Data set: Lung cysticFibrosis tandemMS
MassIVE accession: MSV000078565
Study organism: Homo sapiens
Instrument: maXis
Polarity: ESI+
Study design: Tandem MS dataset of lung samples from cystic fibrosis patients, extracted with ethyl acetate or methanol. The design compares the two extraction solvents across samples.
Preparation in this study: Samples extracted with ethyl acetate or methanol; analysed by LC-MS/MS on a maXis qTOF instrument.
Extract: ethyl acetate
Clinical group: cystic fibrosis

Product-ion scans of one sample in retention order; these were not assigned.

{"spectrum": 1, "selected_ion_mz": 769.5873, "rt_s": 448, "peak_mz": [111.1169, 120.9665, 147.0882, 164.9887, 177.2072, 183.0518, 184.0745, 246.1141, 335.2591, 336.2594, 337.2744, 338.2804, 339.2912, 415.7398, 417.2380, 478.3201, 505.3691, 512.2980, 566.3699, 600.6649, 627.5307, 723.5029, 724.5249, 725.5275, 756.5511, 760.5801, 761.5851, 767.4943], "int": [98, 100, 139, 100, 104, 122, 1000, 108, 102, 102, 731, 310, 135, 110, 145, 161, 112, 135, 114, 104, 231, 102, 212, 104, 202, 312, 206, 137]}

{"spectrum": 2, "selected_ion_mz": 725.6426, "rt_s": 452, "peak_mz": [102.9251, 184.0762, 265.2097, 272.0866, 313.1267, 331.1562, 372.7734, 373.7381, 374.2203, 374.3023, 374.4352, 375.3072, 376.3103, 478.3167, 523.4445, 723.4833], "int": [37, 58, 32, 32, 35, 34, 39, 30, 40, 1000, 33, 237, 76, 36, 33, 54]}

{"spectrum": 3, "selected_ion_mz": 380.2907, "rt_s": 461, "peak_mz": [108.0430, 118.9553, 133.0983, 135.1165, 150.0172, 163.1488, 178.1208, 184.0220, 193.1434, 194.1482, 222.1458, 223.1512, 227.2427, 232.0756, 238.1443, 245.1692, 248.8952, 250.0817, 266.1375, 271.2417, 289.2596, 312.2223, 334.1249, 334.2740, 355.1934, 362.2697, 378.2593, 378.3359], "int": [64, 69, 76, 69, 67, 71, 69, 65, 696, 230, 1000, 204, 64, 79, 141, 71, 68, 108, 98, 153, 124, 98, 71, 191, 65, 67, 100, 134]}

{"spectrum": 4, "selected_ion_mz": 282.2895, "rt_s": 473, "peak_mz": [96.9414, 109.1024, 109.8935, 111.1162, 111.9510, 114.0978, 118.8404, 137.1313, 138.1349, 140.1154, 149.1293, 153.1649, 156.1561, 167.1217, 167.8014, 168.0901, 184.1708, 198.1871, 205.2013, 212.1986, 226.2114, 240.2331, 247.2415, 248.2437, 259.1344, 260.0319, 265.2530, 280.1459], "int": [186, 226, 201, 192, 195, 207, 186, 173, 195, 170, 297, 226, 186, 167, 186, 170, 186, 195, 189, 322, 183, 170, 517, 180, 214, 195, 1000, 167]}

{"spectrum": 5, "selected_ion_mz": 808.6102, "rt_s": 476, "peak_mz": [104.1072, 146.9822, 147.9896, 184.0732, 185.0789, 295.1959, 313.2047, 314.2127, 321.9039, 322.0182, 331.2247, 336.2487, 419.2567, 478.3302, 479.3312, 524.1958, 526.4164, 527.3992, 527.9038, 528.9098, 541.4045, 576.4658, 600.4848, 603.5317, 625.5180, 633.9930, 636.9570, 669.0436], "int": [91, 118, 102, 1000, 84, 280, 319, 124, 85, 84, 198, 111, 88, 503, 166, 88, 90, 471, 232, 93, 103, 99, 109, 108, 160, 82, 90, 109]}

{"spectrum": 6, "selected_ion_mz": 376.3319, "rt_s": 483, "peak_mz": [109.0982, 112.0268, 121.0978, 130.9973, 160.9708, 186.9891, 187.1441, 204.0799, 209.9564, 226.0596, 232.0695, 244.1454, 257.1940, 265.2538, 266.2505, 267.2578, 294.0294, 304.1374, 321.2079, 330.0355, 331.1713, 333.0711, 339.2135, 339.3674, 341.2979, 356.2590, 374.2457, 374.2980], "int": [741, 765, 531, 642, 481, 654, 531, 506, 518, 481, 555, 555, 580, 592, 457, 630, 654, 469, 555, 469, 605, 617, 506, 543, 568, 469, 753, 1000]}

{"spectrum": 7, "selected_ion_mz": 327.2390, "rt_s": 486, "peak_mz": [147.1171, 159.9904, 203.1347, 238.0877, 239.0956, 267.2741, 268.3177, 283.3148, 285.2906, 309.2905, 325.1601, 325.2031, 325.2352, 325.2790, 325.3257], "int": [515, 505, 505, 411, 411, 526, 726, 505, 389, 442, 400, 484, 694, 1000, 558]}

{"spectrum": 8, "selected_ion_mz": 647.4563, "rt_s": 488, "peak_mz": [103.0078, 153.0245, 165.0628, 327.2144, 343.1933, 344.1967, 345.1988, 361.2042, 362.2062], "int": [31, 34, 32, 33, 1000, 220, 53, 275, 42]}

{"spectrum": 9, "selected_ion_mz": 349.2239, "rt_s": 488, "peak_mz": [106.0772, 134.1055, 151.9852, 156.0292, 179.1563, 194.1181, 204.1339, 209.1673, 231.1763, 236.7694, 251.1929, 263.1949, 279.9893, 287.2394, 288.2408, 292.3023, 305.2451, 313.2743, 346.2703, 346.7517, 347.1178, 347.1926, 347.2594], "int": [398, 320, 359, 367, 336, 273, 359, 469, 320, 414, 422, 305, 422, 391, 1000, 289, 281, 336, 289, 289, 305, 359, 391]}

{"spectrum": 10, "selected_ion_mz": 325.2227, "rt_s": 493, "peak_mz": [124.9348, 125.1328, 133.1005, 149.1291, 179.0684, 181.8826, 191.8131, 193.1546, 202.7717, 203.8554, 207.1379, 211.1659, 221.1954, 224.2029, 245.2252, 247.2325, 260.0766, 280.2955, 283.2577, 285.2904, 313.2108, 323.2845], "int": [806, 629, 726, 774, 661, 661, 613, 661, 742, 645, 565, 887, 1000, 774, 613, 839, 726, 629, 726, 774, 645, 629]}

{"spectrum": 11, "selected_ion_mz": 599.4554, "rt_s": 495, "peak_mz": [143.0720, 162.9252, 187.0842, 204.9390, 303.2289, 315.1573, 319.1937, 320.1949, 321.2470, 321.8785, 322.2105, 331.1350, 336.3431, 336.7080, 337.2027, 338.2092, 339.2050, 341.2022, 355.2187, 395.7759, 397.7057, 437.6705, 556.3860, 562.7722, 583.4510, 596.3744, 597.3171, 597.3826], "int": [55, 48, 35, 37, 46, 42, 647, 160, 50, 35, 39, 38, 37, 39, 1000, 158, 56, 84, 64, 38, 40, 40, 35, 39, 38, 42, 38, 39]}

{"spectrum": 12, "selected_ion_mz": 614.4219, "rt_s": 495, "peak_mz": [131.0839, 151.0326, 164.0267, 172.9715, 182.9764, 207.0492, 217.0608, 218.1025, 224.0488, 225.0598, 228.0622, 237.0695, 257.0727, 259.0830, 263.0728, 275.0670, 277.0881, 279.1045, 282.0849, 284.1324, 289.2829, 309.1177, 332.1477, 333.1809, 334.1588, 335.1592, 393.2273, 479.8404], "int": [72, 75, 129, 70, 72, 75, 80, 74, 69, 66, 66, 74, 75, 70, 75, 78, 152, 121, 67, 80, 67, 76, 66, 113, 1000, 303, 71, 66]}
